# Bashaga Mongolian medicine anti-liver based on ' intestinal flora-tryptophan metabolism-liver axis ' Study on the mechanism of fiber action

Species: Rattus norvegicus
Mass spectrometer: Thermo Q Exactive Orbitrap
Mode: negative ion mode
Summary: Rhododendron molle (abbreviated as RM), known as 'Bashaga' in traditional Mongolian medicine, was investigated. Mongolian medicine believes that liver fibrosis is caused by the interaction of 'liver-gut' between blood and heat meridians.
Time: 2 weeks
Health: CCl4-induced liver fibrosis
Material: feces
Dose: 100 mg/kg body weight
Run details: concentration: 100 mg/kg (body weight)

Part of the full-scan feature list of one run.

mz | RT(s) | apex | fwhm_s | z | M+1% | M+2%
122.0235 | 158 | 5.2e5 | 8 | - | - | -
137.0344 | 158 | 3.9e5 | 10 | - | - | -
221.9494 | 158 | 2.9e5 | 8 | - | - | -
143.0450 | 158 | 7.6e4 | 8 | - | - | -
175.0715 | 158 | 7.0e4 | 10 | - | - | -
267.9549 | 158 | 7.0e4 | 8 | - | - | -
240.9235 | 158 | 6.6e4 | 8 | - | - | -
236.9603 | 158 | 6.0e4 | 8 | - | - | -
303.9355 | 158 | 5.8e4 | 8 | - | - | -
132.0654 | 158 | 5.5e4 | 16 | - | - | -
204.1234 | 158 | 5.0e4 | 14 | - | - | -
274.1196 | 158 | 4.8e4 | 10 | - | - | -
511.1777 | 158 | 4.3e4 | 10 | - | - | -
160.8916 | 158 | 3.6e4 | 66 | - | - | -
159.8928 | 158 | 3.6e4 | 47 | - | - | -
329.9546 | 158 | 3.0e4 | 8 | - | - | -
214.8917 | 158 | 3.0e4 | 8 | - | - | -
207.9305 | 161 | 5.4e5 | 53 | - | - | -
249.8485 | 161 | 4.4e5 | 10 | - | - | -
272.0887 | 161 | 2.6e5 | 14 | - | - | -
276.8675 | 161 | 2.1e5 | 10 | - | - | -
261.8507 | 161 | 1.9e5 | 49 | - | - | -
252.9160 | 161 | 1.6e5 | 16 | - | - | -
207.8360 | 161 | 1.5e5 | 10 | - | - | -
118.9256 | 161 | 1.5e5 | 105 | - | - | -
205.8390 | 161 | 1.3e5 | 10 | - | - | -
352.8535 | 161 | 1.1e5 | 14 | - | - | -
232.8582 | 161 | 1.0e5 | 10 | - | - | -
145.9297 | 161 | 9.7e4 | 24 | - | - | -
199.8502 | 161 | 8.1e4 | 51 | - | - | -
262.8581 | 161 | 7.5e4 | 12 | - | - | -
234.8553 | 161 | 7.5e4 | 8 | - | - | -
204.8630 | 161 | 6.2e4 | 10 | - | - | -
162.9127 | 161 | 5.8e4 | 40 | - | - | -
286.8964 | 161 | 5.5e4 | 8 | - | - | -
162.8924 | 161 | 5.4e4 | 49 | - | - | -
258.9016 | 161 | 5.2e4 | 8 | - | - | -
378.7780 | 161 | 4.9e4 | 6 | - | - | -
117.9178 | 161 | 4.9e4 | 39 | - | - | -
261.8745 | 161 | 4.8e4 | 8 | - | - | -
118.9314 | 161 | 4.7e4 | 79 | - | - | -
233.9302 | 161 | 4.0e4 | 14 | - | - | -
241.8821 | 161 | 3.7e4 | 47 | - | - | -
156.8937 | 161 | 3.4e4 | 54 | - | - | -
205.9351 | 161 | 3.4e4 | 35 | - | - | -
303.8868 | 161 | 3.2e4 | 8 | - | - | -
144.9223 | 162 | 2.8e5 | 56 | - | - | -
747.2668 | 162 | 9.3e4 | 16 | 1 | 33 | -
764.2564 | 162 | 3.6e4 | 8 | - | - | -
171.9095 | 164 | 2.5e5 | 60 | - | - | -
132.9223 | 164 | 1.5e5 | 23 | - | - | -
797.2551 | 164 | 8.8e4 | 12 | - | - | -
457.1197 | 166 | 5.6e5 | 10 | 1 | 20 | -
164.0568 | 166 | 4.7e5 | 10 | - | - | -
257.9709 | 166 | 3.8e5 | 8 | - | - | -
202.1190 | 166 | 3.6e5 | 8 | - | - | -
232.0822 | 166 | 3.4e5 | 14 | - | - | -
216.0983 | 166 | 2.8e5 | 8 | - | - | -
147.0288 | 166 | 2.6e5 | 10 | - | - | -
326.0912 | 166 | 2.5e5 | 10 | - | - | -
179.0010 | 166 | 1.8e5 | 12 | - | - | -
198.0876 | 166 | 1.7e5 | 10 | - | - | -
225.0433 | 166 | 1.4e5 | 10 | - | - | -
358.1620 | 166 | 1.3e5 | 14 | - | - | -
312.0395 | 166 | 1.2e5 | 8 | - | - | -
258.1093 | 166 | 1.2e5 | 10 | - | - | -
246.1093 | 166 | 1.1e5 | 10 | - | - | -
229.1189 | 166 | 1.0e5 | 21 | - | - | -
201.0510 | 166 | 9.7e4 | 8 | - | - | -
338.0551 | 166 | 9.3e4 | 8 | - | - | -
296.0807 | 166 | 8.8e4 | 8 | - | - | -
347.1457 | 166 | 8.4e4 | 17 | - | - | -
361.1253 | 166 | 8.1e4 | 12 | - | - | -
273.1457 | 166 | 7.6e4 | 21 | - | - | -
337.0703 | 166 | 7.6e4 | 8 | - | - | -
252.0987 | 166 | 7.3e4 | 8 | - | - | -
193.0709 | 166 | 6.8e4 | 8 | - | - | -
226.1192 | 166 | 6.2e4 | 10 | - | - | -
244.0935 | 166 | 6.1e4 | 8 | - | - | -
200.9968 | 166 | 5.7e4 | 10 | - | - | -
318.1303 | 166 | 5.3e4 | 6 | - | - | -
291.0180 | 168 | 5.7e5 | 10 | 1 | 11 | -
287.9816 | 168 | 4.4e5 | 12 | - | - | -
307.0967 | 168 | 4.0e5 | 10 | 1 | 17 | -
274.0933 | 168 | 3.5e5 | 21 | - | - | -
320.0444 | 168 | 3.0e5 | 10 | - | - | -
320.0986 | 168 | 3.0e5 | 10 | - | - | -
268.9972 | 168 | 2.7e5 | 8 | - | - | -
301.1039 | 168 | 2.3e5 | 12 | - | - | -
154.0498 | 168 | 2.2e5 | 10 | - | - | -
144.0655 | 168 | 2.1e5 | 15 | - | - | -
289.1404 | 168 | 2.0e5 | 12 | - | - | -
224.0923 | 168 | 1.9e5 | 13 | - | - | -
173.0922 | 168 | 1.7e5 | 10 | - | - | -
313.1405 | 168 | 1.7e5 | 14 | - | - | -
260.0774 | 168 | 1.5e5 | 13 | - | - | -
237.0070 | 168 | 1.5e5 | 8 | - | - | -
222.0437 | 168 | 1.5e5 | 8 | - | - | -
217.0170 | 168 | 1.5e5 | 10 | - | - | -
325.9963 | 168 | 1.5e5 | 8 | - | - | -
